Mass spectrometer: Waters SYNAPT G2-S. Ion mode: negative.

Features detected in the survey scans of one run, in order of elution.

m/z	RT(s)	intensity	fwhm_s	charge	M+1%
285.150	596	5.1e3	4	-	-
459.203	596	4.6e3	5	-	-
491.230	597	2.4e4	5	1	28
457.188	597	5.6e3	6	1	27
388.991	597	5.2e3	21	-	-
705.056	597	3.7e3	25	-	-
397.224	597	3.7e3	5	-	-
287.165	598	1.4e4	4	1	20
349.202	598	1.1e4	4	1	19
571.116	598	8.6e3	111	-	-
595.315	598	4.2e3	4	-	-
551.102	598	3.6e3	19	-	-
316.011	598	3.4e3	21	-	-
563.126	599	2.5e4	25	1	25
471.114	599	2.3e4	26	-	-
251.096	599	1.2e4	28	1	13
301.181	599	1.1e4	4	-	-
529.120	599	7.7e3	23	-	-
231.072	599	7.3e3	7	-	-
531.135	599	3.4e3	23	-	-
273.186	600	1.0e4	5	1	22
333.207	600	8.5e3	6	-	-
231.055	600	4.3e3	13	-	-
793.441	601	1.9e4	4	1	41
443.183	601	1.7e4	5	1	23
625.307	601	1.5e4	4	1	36
361.185	601	1.1e4	6	1	27
661.231	601	9.2e3	5	1	39
717.317	601	8.0e3	4	1	35
505.176	601	7.6e3	5	-	-
521.200	601	5.7e3	4	-	-
485.149	601	5.5e3	5	-	-
837.264	601	4.7e3	4	1	43
739.299	601	3.8e3	4	-	-
473.219	602	6.0e3	7	1	31
472.117	602	5.1e3	25	-	-
837.125	602	3.9e3	75	-	-
390.139	602	3.8e3	16	1	26
215.038	603	1.4e4	24	-	-
317.212	603	1.1e4	5	1	20
585.107	603	6.3e3	19	1	32
449.219	603	6.1e3	5	1	28
624.324	603	5.2e3	13	1	41
421.059	603	4.7e3	16	-	-
149.060	604	5.9e3	28	-	-
317.176	604	4.7e3	6	-	-
207.069	605	5.5e3	27	-	-
299.095	605	4.4e3	34	-	-
471.204	606	4.5e3	8	-	-
339.158	606	3.4e3	4	-	-
562.031	607	5.0e3	16	-	-
317.107	609	2.5e4	31	1	18
311.168	609	1.9e4	6	1	17
319.192	610	1.4e4	5	-	-
304.068	610	6.5e3	16	-	-
379.158	610	3.8e3	14	1	27
607.190	612	5.3e3	22	1	35
408.186	612	5.0e3	19	-	-
515.178	612	4.2e3	28	1	43
479.267	612	3.5e3	6	-	-
739.160	613	1.1e4	28	1	34
297.078	613	8.5e3	33	1	15
641.195	614	1.5e4	21	-	-
761.143	614	8.1e3	28	1	34
485.078	614	7.4e3	63	-	-
237.186	614	5.1e3	6	-	-
365.067	614	4.2e3	25	-	-
227.129	614	3.4e3	29	-	-
571.166	615	9.6e3	29	-	-
475.236	615	8.9e3	6	1	30
663.177	615	5.2e3	24	1	36
685.160	615	3.9e3	23	-	-
549.184	616	2.0e4	25	-	-
361.224	616	1.6e4	4	1	21
331.084	616	1.1e4	32	-	-
669.131	616	8.2e3	56	-	-
451.035	616	4.4e3	34	-	-
178.965	617	1.2e4	28	-	-
548.088	617	9.5e3	19	1	29
200.947	617	7.6e3	28	-	-
467.060	617	5.2e3	31	1	23
513.331	618	1.2e4	5	-	-
337.076	618	5.7e3	16	1	23
367.061	618	4.9e3	30	-	-
640.100	618	4.2e3	16	1	43
639.154	618	3.3e3	29	-	-
550.187	619	5.6e3	25	-	-
783.125	619	4.7e3	29	-	-
642.199	619	4.2e3	20	-	-
369.134	619	3.9e3	5	-	-
303.197	619	3.7e3	8	-	-
365.198	619	3.5e3	4	-	-
301.147	620	1.7e4	6	-	-
302.145	620	6.8e3	15	-	-
385.204	620	3.9e3	41	-	-
399.072	622	1.4e4	31	1	16
339.979	622	1.3e4	18	1	20
317.213	622	8.1e3	5	1	23
314.108	622	3.8e3	22	-	-
410.069	622	3.3e3	48	-	-
299.006	623	1.9e4	20	-	-
289.181	623	1.1e4	5	-	-
313.181	623	8.7e3	6	1	22
389.043	623	4.7e3	30	1	18
311.006	623	3.7e3	22	-	-
431.010	623	3.6e3	27	-	-
227.108	625	1.1e4	5	1	16
295.096	625	6.5e3	7	1	24
577.085	625	4.2e3	16	-	-
498.322	626	1.3e4	4	-	-
438.301	626	9.0e3	4	1	23
452.155	626	4.3e3	4	-	-
219.098	626	3.9e3	11	-	-
315.197	627	1.4e4	10	1	20
383.186	627	6.2e3	7	-	-
533.242	627	3.4e3	6	-	-
457.172	628	2.3e4	43	-	-
277.046	628	4.9e3	58	-	-
326.144	628	4.4e3	40	-	-
149.097	628	3.3e3	24	-	-
459.168	629	7.9e3	73	1	28
349.091	629	5.2e3	106	1	23
265.181	629	4.5e3	8	-	-
337.042	629	3.8e3	34	-	-
285.078	630	2.9e4	61	-	-
475.236	630	7.5e3	6	1	32
469.136	630	4.6e3	25	1	26
592.269	631	4.8e3	4	-	-
458.175	632	6.0e3	41	-	-
612.334	632	3.8e3	4	-	-
476.281	632	3.4e3	4	-	-
500.281	634	1.6e4	4	1	28
564.334	634	1.2e4	4	-	-
504.312	634	6.1e3	4	-	-
431.049	635	1.2e4	103	-	-
588.334	635	4.7e3	4	-	-
313.182	636	1.4e4	4	1	21
381.170	636	7.7e3	4	1	25
302.069	636	7.3e3	49	-	-
237.150	636	3.9e3	4	-	-
286.081	636	3.8e3	62	-	-
445.023	636	3.8e3	101	-	-
421.182	636	3.5e3	18	-	-
315.060	637	5.4e3	5	-	-
317.213	637	4.0e3	5	-	-
229.124	637	3.4e3	6	-	-
524.338	638	2.1e4	5	1	24
464.317	638	1.3e4	5	1	26
275.049	638	1.3e4	57	1	15
507.060	638	3.6e3	78	-	-
277.145	638	3.3e3	6	-	-
116.928	639	4.4e3	178	-	-
235.171	640	4.9e3	5	-	-
251.039	640	3.9e3	21	-	-
452.156	640	3.2e3	5	1	38
575.087	641	2.6e4	85	1	29
323.105	641	4.0e3	49	-	-
564.335	642	8.0e3	4	-	-
504.312	642	3.9e3	4	-	-
357.009	642	3.4e3	72	-	-
346.171	644	8.3e3	21	-	-
245.049	645	1.1e4	28	1	14
497.036	645	4.7e3	107	-	-
487.008	648	4.5e3	70	-	-
541.127	650	1.2e4	111	-	-
299.128	650	1.1e4	6	1	24
231.139	650	6.5e3	5	-	-
452.316	650	4.6e3	4	-	-
512.338	651	5.0e3	5	1	26
330.139	652	1.5e4	24	1	24
480.311	652	3.3e3	5	-	-
490.332	653	3.1e4	4	1	28
540.128	653	3.1e4	117	-	-
303.128	653	1.1e4	39	-	-
528.273	653	1.1e4	4	1	28
540.330	653	1.1e4	5	1	29
518.244	653	3.3e3	4	-	-
548.338	654	9.8e3	4	1	36
488.317	654	7.2e3	4	1	28
304.885	654	4.9e3	23	-	-
357.071	655	7.0e3	5	-	-
306.882	655	5.4e3	22	-	-
526.296	656	4.6e3	5	-	-
291.161	659	3.2e4	7	1	15
469.083	659	1.2e4	116	-	-
359.149	659	9.3e3	8	1	22
577.085	659	4.9e3	62	-	-
337.164	659	4.7e3	5	-	-
155.107	659	3.4e3	5	-	-
531.242	659	3.3e3	7	1	24
452.281	661	5.2e3	4	-	-
258.005	662	1.3e4	5	1	15
530.304	662	1.2e4	5	1	23
712.428	662	6.8e3	5	1	39
255.233	662	3.8e3	5	-	-
842.483	662	3.6e3	4	-	-
247.134	663	5.3e3	10	1	16
566.349	665	4.4e3	5	-	-
327.184	666	4.2e3	20	-	-
349.147	666	3.4e3	12	1	26
449.152	670	6.0e3	23	-	-
293.180	671	8.3e3	49	-	-
565.024	671	5.1e3	180	-	-
260.886	671	3.9e3	28	-	-
265.148	672	1.2e4	31	-	-
393.173	672	6.7e3	69	-	-
336.128	672	5.9e3	29	-	-
478.295	673	5.8e3	4	-	-
566.349	674	7.2e3	4	1	28
277.112	674	4.7e3	39	-	-
506.327	674	4.3e3	5	1	23
438.300	675	8.5e3	5	1	21
504.273	675	7.4e3	4	1	26
279.233	675	4.8e3	6	1	15
516.325	676	2.9e4	4	1	25
698.448	676	9.8e3	4	1	36
598.285	676	8.7e3	4	1	33
578.319	676	7.1e3	5	1	24
594.342	676	4.3e3	5	-	-
543.344	676	4.0e3	4	-	-
377.247	676	3.6e3	4	-	-
394.173	677	4.2e3	32	1	38
305.176	680	5.9e3	12	1	21
461.257	680	3.6e3	5	1	34
250.145	682	1.7e4	4	1	16
277.021	684	3.7e3	35	-	-
550.354	686	2.9e4	6	1	30
530.289	686	2.8e4	5	1	26
490.332	686	2.2e4	6	1	24
542.341	686	1.3e4	6	1	28
520.260	686	6.8e3	5	1	25
598.277	686	6.7e3	5	1	23
624.300	686	3.6e3	6	1	40
666.265	686	3.3e3	5	1	30
554.349	688	1.0e4	5	1	27
639.399	688	7.5e3	5	-	-
494.327	688	5.7e3	5	1	29
685.406	688	5.5e3	6	-	-
328.160	688	3.9e3	55	-	-
219.106	690	4.8e3	80	-	-
452.067	691	1.1e4	10	-	-
453.073	691	7.5e3	13	1	23
633.012	692	4.8e3	207	-	-
301.112	692	4.8e3	96	-	-
299.260	695	4.9e3	5	1	29
570.381	697	2.5e4	5	1	31
510.359	697	1.8e4	5	1	30
702.284	699	5.2e3	71	1	42
298.157	701	3.2e3	74	-	-
480.311	702	1.1e4	5	1	29
568.364	704	1.2e4	5	1	33
508.343	704	6.8e3	5	1	31
412.142	704	6.3e3	39	-	-
876.611	706	1.8e4	27	1	49
912.589	707	5.1e3	25	1	51
297.153	709	1.6e4	73	-	-
922.617	709	6.7e3	27	1	55
480.311	714	1.5e4	5	1	23
548.299	714	3.7e3	5	1	27
558.336	715	1.3e4	4	1	28
283.264	715	7.0e3	4	1	19
636.352	715	5.5e3	4	1	33
640.295	715	4.1e3	5	1	46
339.147	718	3.7e3	63	-	-
406.131	719	3.3e3	44	-	-
338.144	722	1.8e4	58	-	-
532.304	729	1.2e4	5	1	27
554.385	733	1.7e4	5	1	27
494.363	733	1.3e4	7	1	28
271.228	740	3.6e3	6	-	-
327.127	741	4.5e3	5	1	24
413.200	743	2.1e4	4	1	20
427.160	743	1.9e4	4	-	-
283.244	743	1.0e4	4	1	20
463.210	743	9.3e3	4	1	29
531.198	743	8.5e3	4	1	24
599.186	743	6.4e3	4	1	25
385.193	743	4.5e3	4	1	31
595.092	752	3.8e3	29	-	-
459.116	753	1.1e4	29	-	-
1022.672	753	3.8e3	20	1	57
403.159	754	6.9e3	5	1	31
371.221	755	1.5e4	5	1	22
359.117	755	5.5e3	28	1	17
437.134	756	1.0e4	29	1	19
527.104	757	6.7e3	30	1	24
283.264	759	4.0e3	9	1	22
383.190	760	4.3e3	8	1	37
329.249	762	7.4e3	5	-	-
279.233	764	2.7e4	5	1	20
379.159	764	1.2e4	5	1	33
347.221	764	1.2e4	4	1	23
551.185	764	4.1e3	5	1	24
483.197	764	3.9e3	5	-	-
329.249	778	6.2e3	5	1	22
596.396	779	3.9e3	5	1	27
657.419	787	6.4e3	5	1	50
860.615	790	3.3e3	18	1	64
407.188	793	6.1e3	113	-	-
355.158	809	1.8e4	7	1	28
255.232	809	1.5e4	5	1	16
323.220	809	1.4e4	6	1	14
527.183	809	6.4e3	6	1	28
459.195	809	6.2e3	7	1	27
391.208	809	3.5e3	6	1	24
595.171	809	3.3e3	6	-	-
808.552	813	1.8e4	20	1	48
180.923	813	3.2e3	152	-	-
748.531	814	1.3e4	19	1	47
281.248	820	6.7e3	6	1	20
381.173	820	5.9e3	6	1	29
349.236	820	3.7e3	6	1	31
316.948	824	5.3e3	72	1	9
248.960	825	7.3e3	82	-	-
687.546	827	5.2e3	23	1	46
384.935	827	3.4e3	74	-	-
112.985	828	6.5e3	132	-	-
747.569	828	4.2e3	22	-	-
874.594	829	2.2e4	14	1	53
910.571	829	5.0e3	20	-	-
765.070	829	3.7e3	104	-	-
920.599	830	7.9e3	14	1	55
697.082	832	5.9e3	176	-	-
520.910	832	3.4e3	32	1	14
378.918	833	3.7e3	13	-	-
242.943	834	5.7e3	14	1	5
310.930	834	3.3e3	13	-	-
174.955	835	2.0e4	14	1	4
304.913	835	4.0e3	10	-	-
146.960	837	3.7e3	13	-	-
349.109	838	8.9e3	57	1	22
311.169	841	1.8e4	128	-	-
293.085	842	9.0e3	19	1	17
309.174	843	3.8e3	21	1	19
629.095	844	5.2e3	230	-	-
312.172	844	3.5e3	69	-	-
330.174	845	4.0e3	16	1	21
577.080	845	3.7e3	27	1	26
366.099	846	8.0e3	13	1	19
397.168	846	4.5e3	38	-	-
553.103	849	1.3e4	16	1	28
507.058	850	5.3e3	26	-	-
539.152	852	6.7e3	17	-	-
269.057	852	6.6e3	24	2	26
134.893	852	6.0e3	11	-	-
555.117	852	4.0e3	19	1	23
459.166	853	2.4e4	19	1	28
485.076	853	2.0e4	20	1	22
501.071	853	1.3e4	22	1	25
283.133	853	9.8e3	20	1	23
515.087	853	4.5e3	21	1	24
363.090	854	2.9e4	19	1	18
585.129	854	1.6e4	25	1	27
327.108	854	1.4e4	25	1	18
702.282	854	5.4e3	16	1	40
405.049	854	5.2e3	25	-	-
151.075	854	4.7e3	32	1	13
571.113	855	1.1e4	22	1	29
153.867	856	3.6e3	7	-	-
219.844	857	5.6e3	5	-	-
221.841	857	3.7e3	5	-	-
162.838	859	2.9e4	18	-	-
164.835	859	8.5e3	18	-	-
677.023	859	6.4e3	15	1	36
619.064	860	1.6e4	16	1	27
201.801	860	1.0e4	16	-	-
969.181	860	5.9e3	11	1	41
646.083	860	5.1e3	10	1	29
1013.146	860	4.5e3	10	1	47
704.041	860	3.6e3	12	1	30
514.025	861	6.0e3	11	1	22
837.122	861	5.1e3	12	1	30
349.090	861	4.8e3	31	-	-
571.984	861	4.0e3	12	1	25
379.158	861	3.8e3	16	1	25
859.105	861	3.6e3	13	1	39
491.063	862	1.5e4	34	1	24
607.111	862	5.0e3	31	1	28
991.164	862	4.7e3	12	1	41
193.814	862	4.3e3	17	-	-
604.921	862	4.0e3	16	-	-
523.053	863	3.6e3	30	1	28
487.006	864	1.6e4	18	1	18
553.913	864	7.2e3	15	1	22
544.964	865	6.0e3	16	1	27
414.031	865	3.5e3	22	1	38
739.157	865	3.3e3	14	1	36
265.111	867	1.0e4	18	1	14
389.042	868	7.1e3	14	1	14
367.059	868	5.7e3	15	-	-
602.924	868	4.1e3	16	1	24
207.836	873	5.0e3	27	-	-
205.839	873	4.9e3	28	-	-
